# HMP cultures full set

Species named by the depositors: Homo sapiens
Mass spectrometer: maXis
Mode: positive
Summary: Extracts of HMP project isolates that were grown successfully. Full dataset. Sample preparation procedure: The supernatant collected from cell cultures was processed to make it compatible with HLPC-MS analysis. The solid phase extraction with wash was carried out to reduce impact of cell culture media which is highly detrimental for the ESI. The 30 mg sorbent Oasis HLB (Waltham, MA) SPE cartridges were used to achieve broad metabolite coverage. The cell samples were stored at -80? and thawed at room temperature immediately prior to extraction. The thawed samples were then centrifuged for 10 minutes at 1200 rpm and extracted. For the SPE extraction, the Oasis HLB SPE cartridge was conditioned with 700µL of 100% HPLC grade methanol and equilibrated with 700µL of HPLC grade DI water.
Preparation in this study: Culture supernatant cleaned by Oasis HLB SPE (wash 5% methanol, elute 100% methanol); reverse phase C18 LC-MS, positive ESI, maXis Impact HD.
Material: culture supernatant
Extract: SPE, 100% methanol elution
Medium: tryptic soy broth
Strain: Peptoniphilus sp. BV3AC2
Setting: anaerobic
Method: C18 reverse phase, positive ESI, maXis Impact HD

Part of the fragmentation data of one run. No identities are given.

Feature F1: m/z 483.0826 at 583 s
INTENSE [over 50%] at m/z 91.055,147.065,149.045,167.053.
MODERATE [10 to 50%] at m/z 207.030,261.029,285.018,299.064,323.009,458.985.

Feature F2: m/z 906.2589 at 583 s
INTENSE [over 50%] at m/z 239.095,299.062,355.070,429.089.
MODERATE [10 to 50%] at m/z 149.043,221.085,225.043,356.069,359.030,430.089.

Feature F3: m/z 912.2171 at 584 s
INTENSE [over 50%] at m/z 429.088,431.088,912.215.
MODERATE [10 to 50%] at m/z 225.043,239.093,299.063,355.071,356.070,357.066,430.088.

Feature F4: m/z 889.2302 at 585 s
INTENSE [over 50%] at m/z 149.043,239.095,285.007,299.061,355.068,429.092.
MODERATE [10 to 50%] at m/z 91.055,225.039,359.023,503.106.

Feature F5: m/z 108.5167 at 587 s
INTENSE [over 50%] at m/z 99.511.

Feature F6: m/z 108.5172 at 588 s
INTENSE [over 50%] at m/z 87.003,96.011,98.944.

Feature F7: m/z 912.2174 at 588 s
INTENSE [over 50%] at m/z 239.096,299.062,429.089,431.086,912.213.
MODERATE [10 to 50%] at m/z 225.044,301.061,355.070,356.069,357.071.

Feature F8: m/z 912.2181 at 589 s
INTENSE [over 50%] at m/z 225.041,239.095,299.061,355.071,356.070,357.066,429.088,430.089,431.088,912.218.

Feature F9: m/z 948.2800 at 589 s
INTENSE [over 50%] at m/z 239.097,355.073,429.090.
MODERATE [10 to 50%] at m/z 225.043,281.050,299.060,356.066,357.062,430.089,431.087.

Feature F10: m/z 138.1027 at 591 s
INTENSE [over 50%] at m/z 138.104.
MODERATE [10 to 50%] at m/z 80.045.
FAINT [up to 10%] at m/z 83.058,98.071,123.076.

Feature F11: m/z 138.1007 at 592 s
INTENSE [over 50%] at m/z 138.101.
MODERATE [10 to 50%] at m/z 97.081.
FAINT [up to 10%] at m/z 80.948,108.070,121.077.

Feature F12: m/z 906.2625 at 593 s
INTENSE [over 50%] at m/z 239.094,299.062,355.069,429.088.
MODERATE [10 to 50%] at m/z 149.045,225.042,356.065,359.025,430.093,431.091.

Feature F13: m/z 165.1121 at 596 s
INTENSE [over 50%] at m/z 124.087.
MODERATE [10 to 50%] at m/z 83.059,123.105,125.082,136.099,148.086,148.106.
FAINT [up to 10%] at m/z 85.051,107.061,147.087.

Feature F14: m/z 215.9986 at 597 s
INTENSE [over 50%] at m/z 173.990.
MODERATE [10 to 50%] at m/z 80.945,87.968,88.982,90.978,133.078,148.091,170.092,177.106.
FAINT [up to 10%] at m/z 189.122.

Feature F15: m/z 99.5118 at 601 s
INTENSE [over 50%] at m/z 88.004,97.009.
MODERATE [10 to 50%] at m/z 87.004,89.002,96.008,98.007.
FAINT [up to 10%] at m/z 77.999,78.999.

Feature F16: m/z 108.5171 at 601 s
INTENSE [over 50%] at m/z 87.004,96.009.
MODERATE [10 to 50%] at m/z 77.999.
FAINT [up to 10%] at m/z 82.996,86.008,88.005,97.008,98.014,99.013,99.947.
